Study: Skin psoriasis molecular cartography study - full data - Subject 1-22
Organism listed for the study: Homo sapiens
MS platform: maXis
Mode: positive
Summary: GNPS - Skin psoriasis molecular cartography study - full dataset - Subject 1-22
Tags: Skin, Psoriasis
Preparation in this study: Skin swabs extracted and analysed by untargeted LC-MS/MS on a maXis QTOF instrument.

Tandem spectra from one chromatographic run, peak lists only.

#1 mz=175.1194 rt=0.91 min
97.0661 591
101.0613 108
107.0285 108
112.0863 99
113.0656 120
113.0956 58
115.1096 78
116.0691 363
123.0106 97
123.0774 80
128.0800 75
129.0508 78
130.0971 57
137.0520 121
140.9594 77
141.0906 588
142.0490 69
155.1042 96
156.9772 92
157.0186 79
157.0879 150
158.0875 81
158.1313 60
159.0729 282
159.1035 271
175.1172 999

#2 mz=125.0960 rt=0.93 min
83.0079 99
89.9413 79
97.0991 102
97.9900 53
106.9447 98
107.0768 87
125.0975 999

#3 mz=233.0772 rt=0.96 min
101.0600 124
109.0639 111
112.0803 141
132.1044 162
137.0712 126
155.0665 97
156.1078 108
171.1037 106
173.0805 126
175.1165 143
187.1051 113
197.0833 211
198.0432 88
199.0973 539
200.1134 127
213.9615 48
214.1426 70
215.0652 82
215.1215 106
215.1568 145
216.1247 115
217.1075 355
217.1445 242
231.0741 111
233.0753 999

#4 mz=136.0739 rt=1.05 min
89.0570 75
107.0446 45
119.0877 83
119.9396 105
136.0720 999

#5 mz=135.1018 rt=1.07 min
74.9746 375
100.0815 436
117.0359 545
117.0540 509
117.0901 412
117.1066 557
135.0993 999

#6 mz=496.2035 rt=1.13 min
133.0520 106
153.0515 56
154.0638 40
170.0700 57
181.0896 50
182.0608 70
183.0768 48
183.0993 70
185.0816 505
185.1690 42
186.0914 84
188.0685 71
194.0571 62
195.0740 56
197.0772 46
198.0916 43
205.0967 83
227.0863 167
241.0622 57
251.0946 71
253.1072 47
279.0764 53
281.1010 184
282.1095 67
283.1507 55
295.1163 54
299.1191 87
317.0580 42
327.0547 40
333.1246 42
337.1049 999
337.1721 57
337.2014 54
338.1125 175
379.1382 48
476.2782 42

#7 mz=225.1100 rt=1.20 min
97.0290 79
99.0389 46
109.0642 68
114.0985 66
125.0958 92
133.0814 63
137.0254 92
137.0957 146
137.1264 67
149.0952 84
151.1181 79
162.1036 74
167.1099 67
179.0895 59
182.9908 70
191.1047 129
191.1427 133
195.1027 63
200.0644 63
206.0961 76
206.9817 65
207.0614 145
207.0956 186
208.1392 55
209.0731 85
209.1169 74
209.1521 59
215.0207 69
225.1081 999

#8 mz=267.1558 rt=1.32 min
114.0916 74
125.0956 81
135.0847 86
137.0957 107
139.0883 66
143.1040 58
149.0576 71
156.9493 47
161.0599 58
161.0841 68
165.0294 62
165.1263 52
166.0829 66
167.1030 76
175.0961 43
181.0149 67
185.0859 88
189.0817 94
202.0420 53
203.0615 81
209.0792 51
209.1144 53
210.0197 57
220.0995 34
221.1226 75
231.0960 53
235.0873 60
248.1177 65
249.0889 39
249.1230 81
251.0163 52
251.0913 45
267.1569 999

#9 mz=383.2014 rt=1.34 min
117.0933 52
123.0400 120
153.0725 71
160.0980 48
170.0717 55
175.1349 74
181.0504 68
181.0795 119
181.1014 52
183.1003 999
184.0705 51
188.0737 58
192.0376 78
199.0933 59
205.0933 56
207.0630 69
211.0940 71
213.1110 63
221.0805 44
222.0737 60
222.1064 50
223.0951 673
223.1278 52
224.0945 106
225.0742 142
225.1093 544
226.1120 69
235.0966 57
236.1152 52
253.1299 54
269.1118 75
301.0353 59
320.1311 54
347.0206 52
366.1965 61
367.2680 111

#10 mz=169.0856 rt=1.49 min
95.0851 441
99.0102 207
109.0631 443
110.0722 234
111.0472 176
123.0836 112
123.1125 198
125.0578 207
127.0719 132
140.1082 194
141.0529 304
141.0860 225
150.0980 201
151.0416 168
151.0780 205
151.0970 355
153.0914 183
154.0254 212
169.0828 999

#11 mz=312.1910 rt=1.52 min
93.0725 77
97.0635 65
110.0692 158
114.0914 155
123.1102 56
137.0567 60
150.9572 60
158.0136 66
158.0400 56
165.0967 74
182.0837 65
183.0962 58
185.0753 91
199.0940 101
207.0475 63
209.1203 73
213.1630 53
215.1306 69
220.0701 60
222.1292 61
235.1782 75
248.1735 121
254.0800 60
264.0827 57
266.1895 280
266.2388 55
267.1934 55
273.0801 62
285.0601 105
291.0866 75
293.1208 66
295.1292 70
295.1518 77
296.0536 53
296.1673 75
312.1931 999

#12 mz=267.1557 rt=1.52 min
80.9465 117
95.0863 138
105.0582 98
106.0708 152
121.0466 127
123.0460 155
153.0524 136
155.0710 160
157.0902 75
164.1122 105
167.0947 117
168.0694 181
171.1194 117
175.1098 109
183.1023 105
184.0756 108
188.0692 111
191.1444 111
203.0461 139
212.0467 132
220.1190 176
220.1334 189
221.0407 159
223.0867 78
224.0545 103
225.0394 135
230.9014 135
231.1027 92
231.1361 203
232.1230 103
233.1541 133
248.1593 103
249.0989 109
251.1868 373
252.1850 117
267.1564 999

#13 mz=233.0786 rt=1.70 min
101.0539 47
111.0483 69
115.0741 120
125.0567 69
127.0746 108
129.0559 87
130.0854 91
135.0796 85
139.0865 95
151.0759 66
153.0970 108
155.0710 107
155.1041 81
157.0844 92
172.1393 67
174.0276 97
174.0822 86
175.0561 108
179.1048 93
181.0912 66
196.1057 48
197.1138 51
198.1200 50
199.1273 125
199.1612 90
214.1060 57
215.1284 66
215.1579 75
216.0885 158
217.0788 71
217.1056 195
217.1532 62
219.9091 91
224.0897 70
225.0816 70
233.0788 999

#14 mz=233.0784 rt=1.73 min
95.0490 53
95.0780 32
111.0789 49
122.0914 74
130.0633 70
139.0496 57
140.0736 61
143.0827 52
155.0717 37
159.0953 44
163.0146 90
173.0887 65
179.1015 73
182.1561 73
183.0331 37
189.0434 147
198.1173 51
199.0931 40
203.1129 66
215.1276 127
216.0879 50
217.0688 28
217.1081 252
217.1429 45
217.2379 77
233.0764 999

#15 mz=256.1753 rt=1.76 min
89.0611 189
99.0484 63
105.0329 87
109.0675 71
109.1034 48
123.0450 41
133.0868 105
133.1061 87
139.0735 42
141.0908 52
145.0976 44
151.0959 72
161.0961 54
162.0636 47
163.0723 92
166.9805 44
177.1130 56
179.0697 61
180.1542 42
192.1016 50
193.0929 45
193.1499 58
195.0641 88
201.1124 48
211.0695 50
221.1094 48
221.1513 44
236.9500 100
237.1102 76
237.1484 45
237.2142 45
238.0745 64
239.1516 999
239.2817 60
240.1549 130
256.1732 61

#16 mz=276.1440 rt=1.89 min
101.0601 179
104.0662 171
116.0320 955
123.1190 157
134.9962 173
139.0758 155
147.1214 179
148.0165 192
153.0921 334
162.0405 918
163.0740 181
164.0386 208
165.1172 219
181.0470 153
181.1182 182
183.1229 195
191.0606 186
193.0900 256
196.1139 166
207.1311 247
211.1306 151
215.0836 299
225.1528 153
230.1412 162
232.1405 221
240.1594 288
240.2357 175
257.0840 199
257.2446 186
258.0736 195
258.1680 999
259.0236 210
260.0876 181
268.0745 173
274.1662 208
276.1420 835

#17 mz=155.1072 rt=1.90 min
90.0151 228
95.0494 207
95.0847 332
98.0659 170
99.0346 153
108.9582 158
109.1039 109
119.8949 55
137.0620 505
137.0999 127
139.0765 241
155.1087 999

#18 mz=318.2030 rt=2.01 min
84.0780 119
97.0272 96
116.0720 181
121.0711 115
137.0603 108
137.0983 146
149.0595 468
159.0744 363
160.1358 106
167.0715 166
178.0676 89
185.0765 183
188.0708 113
194.0603 241
197.0789 426
200.1011 699
201.1117 91
202.1251 90
203.0735 92
209.0863 177
211.1041 99
216.1187 228
227.0911 410
232.0702 87
251.0857 154
263.0858 132
265.1003 108
281.1030 176
283.1609 120
299.1093 145
300.1927 434
302.1496 91
302.1989 98
316.1743 113
316.2114 430
318.2029 999

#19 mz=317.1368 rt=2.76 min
105.0334 381
106.0339 96
125.0588 130
131.0493 188
137.0579 209
149.0585 999
150.0646 297
155.0693 141
157.0908 100
157.1361 186
165.0172 99
167.1095 118
173.0606 126
177.0933 104
183.0996 230
183.1370 103
189.0885 165
197.1262 179
199.0763 98
199.1321 713
205.0958 128
207.1005 105
211.0723 119
225.0983 118
226.0575 122
247.1452 117
249.1106 117
265.1471 260
271.0934 163
279.1398 162
280.1400 168
281.1373 309
283.1564 352
298.1864 109
299.1311 204
315.1702 140

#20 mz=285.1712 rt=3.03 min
95.0860 199
99.0455 240
101.0760 173
111.0800 302
115.0751 255
123.1153 209
137.0954 263
138.0657 161
141.0885 381
155.1086 296
159.0798 168
163.0746 330
167.1043 195
181.1288 233
191.1083 184
204.1408 139
207.1030 143
209.1151 360
215.1057 181
217.0067 134
221.1272 216
222.1714 148
225.1455 193
231.1317 148
233.1200 135
240.1893 160
248.1337 156
251.1233 360
251.1716 206
267.1668 441
267.2036 331
268.1812 208
269.1394 999
283.1106 226
283.1541 559
285.1683 306

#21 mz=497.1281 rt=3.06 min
140.0490 39
149.0580 29
181.0492 999
182.0546 96
199.0609 81
200.0638 22
238.0938 26
253.1423 75
254.1419 30
267.1566 622
268.1588 129
269.1589 34
279.1323 23
280.1549 25
281.1119 24
283.1221 22
325.0905 118
343.1018 161
344.0960 27
347.1142 23
461.2930 21
495.2776 100

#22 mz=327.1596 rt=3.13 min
89.0585 180
109.0635 198
123.0828 103
125.0962 156
127.0733 178
133.0654 207
133.0876 176
137.0595 619
143.1049 179
151.0753 163
153.0871 104
163.0732 213
165.1271 110
168.1106 147
175.1319 145
181.1211 250
189.1094 137
191.1087 103
209.1537 249
233.1538 113
237.0900 350
251.1056 115
283.2168 411
289.1756 163
291.1561 176
291.1974 255
293.1212 133
293.2096 239
295.1392 185
307.1607 218
309.1707 119
309.2127 316
311.1294 273
311.2224 143
325.1783 607
327.1618 999

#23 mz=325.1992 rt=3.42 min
101.0563 64
109.0601 49
114.0734 46
115.0740 55
116.0771 51
117.0962 69
123.0796 73
123.1167 54
125.0952 144
127.0774 54
127.1166 42
131.0486 59
137.0573 38
143.1083 56
145.1001 63
147.1182 47
154.0942 43
167.1069 82
179.1054 41
181.0533 127
183.1002 39
207.1434 47
237.1105 41
249.1479 49
265.1405 78
273.1889 56
278.2211 45
289.1458 68
289.1826 62
291.1931 171
307.1887 38
308.1971 39
309.2281 403
323.1475 100
323.1846 183
325.1974 999

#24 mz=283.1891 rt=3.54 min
99.0426 188
101.0586 287
111.0826 276
112.0758 202
121.0630 191
137.0977 239
139.0730 196
142.0644 162
151.1121 252
153.1014 162
155.1088 309
159.1114 210
163.1183 254
165.0645 205
165.0872 205
177.0877 235
179.1057 204
183.1050 155
189.0892 157
189.1256 559
191.1073 198
205.1204 171
209.1125 217
223.1333 198
224.1395 156
227.1458 168
230.1259 198
247.1328 316
247.1714 168
249.1085 166
249.1499 266
264.1556 317
265.1454 999
266.1642 221
267.1238 501
267.1641 245

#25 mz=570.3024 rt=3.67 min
104.1057 21
133.0841 23
137.0576 32
137.0988 21
165.0893 27
175.0914 21
181.0545 21
184.0737 999
185.0760 97
189.0889 32
207.0991 32
242.1756 31
247.1331 31
267.1580 56
321.2114 25
325.1238 22
327.1205 24
327.2222 20
337.1005 22
338.1569 21
341.1550 29
365.2386 21
367.2061 35
413.2227 21
419.1971 23
452.2318 22
534.3189 37
551.3166 23
552.2735 22
552.3211 29
553.2535 21
567.2670 57
567.3121 95
567.3829 22
568.3267 75
570.3039 487

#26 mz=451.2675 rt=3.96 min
95.0824 25
125.0961 43
151.0762 36
165.1293 26
167.0717 27
172.1367 27
177.0584 27
181.0854 37
183.0974 26
189.0904 23
193.1219 27
227.0835 24
227.1285 44
233.0775 32
245.1372 30
247.1256 30
251.1275 40
251.1605 39
263.1330 24
269.1429 29
309.1659 34
333.1672 36
335.1837 100
336.1864 24
351.2462 23
393.2227 62
413.2122 26
415.1752 39
415.2449 26
417.2616 38
431.2267 73
433.2491 80
434.2589 31
435.2926 24
449.2522 386
451.2670 999

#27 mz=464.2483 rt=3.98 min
93.0675 438
107.0850 412
123.0803 592
125.0943 796
127.0767 369
139.0738 583
143.0666 461
143.0952 365
167.0703 547
171.1096 347
181.0877 386
183.0928 424
197.1282 343
225.1448 399
227.1286 720
239.0836 607
245.1404 575
251.1599 999
252.1254 403
265.1487 448
287.1269 345
293.1725 360
351.1719 399
359.1490 483
409.2620 843
411.2039 785
413.2121 393
427.2656 555
429.2092 794
429.2479 493
431.2198 922
445.2630 515
447.2481 564
448.2704 489
461.2516 384
464.2518 678

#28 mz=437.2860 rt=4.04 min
89.0600 21
93.0685 18
99.0441 18
101.0582 33
111.0824 16
123.0773 21
125.0986 29
127.0730 15
150.0990 28
165.1257 21
169.1225 18
207.1382 25
208.0722 17
217.1384 29
233.0764 25
235.1070 21
249.1416 21
251.1606 23
261.2104 14
320.1982 15
367.2157 14
377.2299 22
380.2068 21
383.1934 17
403.2589 17
407.2446 16
417.2634 44
419.2339 22
419.2773 37
420.2466 18
420.2892 21
421.1979 16
421.2699 16
435.2359 377
435.2680 297
437.2858 999

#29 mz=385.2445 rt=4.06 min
99.0428 172
101.0596 89
103.0753 230
103.0926 85
121.0643 78
123.0805 112
127.0738 86
133.0874 212
147.1005 251
153.0529 95
155.1032 95
157.0832 85
167.0713 223
167.1052 91
183.1033 100
185.1218 105
197.1139 102
203.0722 153
209.1155 186
267.1541 118
283.1510 104
293.1702 174
319.1014 137
337.1101 176
338.1187 90
349.1996 186
349.2395 106
351.1219 81
351.2178 999
352.2189 97
357.1373 103
367.2188 94
367.2707 106
369.1288 210
369.2637 112
383.2018 285

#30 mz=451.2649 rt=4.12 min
89.0572 19
102.0656 23
127.0816 24
133.0855 74
161.0965 22
165.0927 25
167.1072 22
177.1135 58
183.1001 22
189.1125 36
193.1135 20
193.1564 20
217.1622 23
227.1265 33
239.0983 23
245.1389 21
251.1604 24
261.1125 22
267.1553 25
290.2161 20
293.2094 20
309.1667 22
333.1713 24
335.1842 71
377.1959 27
393.2273 39
398.2204 21
406.2186 21
415.2262 40
417.2552 25
431.2265 58
433.2578 92
435.2484 22
449.2086 49
449.2506 233
451.2659 999

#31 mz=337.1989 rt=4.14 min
107.0853 25
109.0645 17
111.0818 16
112.0842 15
137.0609 15
139.1087 15
149.0964 32
159.0666 19
176.0703 24
177.0889 15
180.1087 25
181.0827 22
205.1509 15
206.0797 14
211.1338 15
221.1505 22
239.1659 14
243.1397 22
273.1258 14
277.1102 21
278.2115 20
291.1317 14
291.1895 18
299.1924 14
301.1832 29
304.1638 16
305.2154 14
318.1816 16
319.1589 16
319.1902 30
320.1913 15
320.2350 16
321.1719 17
335.1812 150
335.2162 56
337.1984 999

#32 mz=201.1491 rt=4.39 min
94.0749 153
95.0837 261
99.0407 101
110.1004 144
121.0975 140
125.0643 175
141.0939 159
149.0947 81
154.0854 133
154.1067 159
155.0692 348
158.0515 112
159.9475 128
165.1384 251
166.1440 84
177.9524 106
183.0991 151
183.1463 381
184.1550 151
195.0195 111
201.1502 999

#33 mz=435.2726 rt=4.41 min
101.0584 35
121.1004 25
123.1169 31
145.0997 29
153.0899 29
155.0694 100
167.0708 41
171.1154 26
181.0477 63
189.1122 43
191.0661 31
205.1266 28
207.0666 44
208.0824 25
209.0783 44
217.1040 27
227.1272 25
235.0961 26
243.1578 38
251.1689 26
261.1294 42
275.1748 30
375.2139 27
377.2325 26
387.2212 27
399.2425 30
401.2208 83
415.2543 34
417.2277 56
417.2666 51
418.2623 28
419.2550 44
433.1498 34
433.2134 261
433.2571 332
435.2734 999

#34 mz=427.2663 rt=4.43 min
99.0426 174
107.0840 186
109.0627 294
109.1019 208
111.0805 241
123.0461 185
125.0591 242
125.0954 214
127.1091 450
137.0965 216
149.1015 214
165.0892 227
165.1239 173
183.1008 423
203.1389 193
207.1374 234
209.1163 247
211.1586 182
215.1320 184
223.1332 208
227.1314 195
237.1562 179
258.1809 214
301.1818 222
375.2567 490
377.2694 211
391.2051 320
391.2500 199
393.2248 237
393.2632 569
407.2698 184
409.2604 222
411.2394 262
425.2201 711
425.2526 818
427.2636 999

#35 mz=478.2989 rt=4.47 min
99.0431 140
121.0994 158
125.0929 163
127.0732 230
137.0630 312
151.1151 239
159.1120 162
165.0945 178
181.1228 170
189.1162 188
207.1364 163
209.1526 194
213.1070 180
227.1250 159
241.1422 188
245.1380 540
261.1077 381
261.1476 181
263.1460 211
267.1596 139
283.1537 281
289.1581 182
295.0926 140
425.2557 415
441.2407 184
441.2627 144
443.2630 999
444.2692 266
445.2655 159
457.1987 320
459.2564 376
459.3091 152
461.3017 178
461.3371 202
475.2627 503
476.2704 499

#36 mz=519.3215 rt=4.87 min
125.0955 48
139.1112 38
143.0744 33
149.0951 51
154.0963 32
167.0739 32
189.1155 79
199.0946 33
201.1219 30
203.1286 33
213.1126 34
217.1461 32
227.1299 61
245.1405 48
261.1841 33
269.1519 38
279.1606 32
279.1943 31
301.1790 42
341.2013 38
342.1980 44
345.2416 42
355.2122 40
359.2066 86
369.2292 45
373.2237 88
374.2222 47
387.2445 71
463.3107 36
483.2569 33
485.2852 49
501.3073 203
502.3018 61
517.2830 207
517.3114 298
519.3284 999

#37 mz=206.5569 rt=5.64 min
105.0351 999
106.0347 225
109.0643 121
149.0550 99
149.0986 112
160.9913 74
165.1259 104
179.0014 145
187.0736 82
189.1338 125
197.0118 326
198.0118 97

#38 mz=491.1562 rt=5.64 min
105.0332 302
121.0991 33
124.0813 33
127.1150 50
137.0997 44
149.0599 230
153.0895 34
155.1045 66
160.9895 109
179.0006 48
189.0899 46
215.0270 55
227.1269 48
249.1575 43
265.0789 35
267.0586 77
273.0804 38
285.0620 71
285.0945 33
309.2146 34
333.1432 56
334.0966 999
335.1012 130
337.1039 73
371.0770 92
389.0903 55
435.3172 47
456.2426 40
457.2796 51
471.2956 45
472.2575 40
473.3629 52
475.1082 184
476.1078 63
488.3160 55
489.2829 194

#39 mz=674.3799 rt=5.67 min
135.0816 248
149.0569 225
163.0766 295
163.1115 317
189.1138 490
203.1103 208
227.1300 845
228.1297 370
237.1349 221
243.1331 196
245.1365 231
327.1985 212
337.1091 999
359.1874 206
359.2224 584
360.2286 242
361.2347 279
397.2318 256
411.2302 234
415.2326 658
451.2351 298
467.3112 201
469.2421 727
569.3417 196
619.3520 247
637.3638 199
637.4127 292
639.3403 372
639.4286 268
654.3837 211
656.4215 291
657.3918 257
657.4316 273
659.3778 214
671.4165 209
672.3922 425

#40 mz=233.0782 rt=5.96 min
101.0622 48
107.0863 68
109.1288 32
153.0926 52
155.0687 55
156.0701 63
165.0907 61
173.0773 54
173.0980 71
179.0718 68
180.0822 86
199.1005 39
207.1696 70
210.1094 103
215.1313 100
216.1278 98
217.1083 192
217.1557 61
217.1911 48
233.0776 999
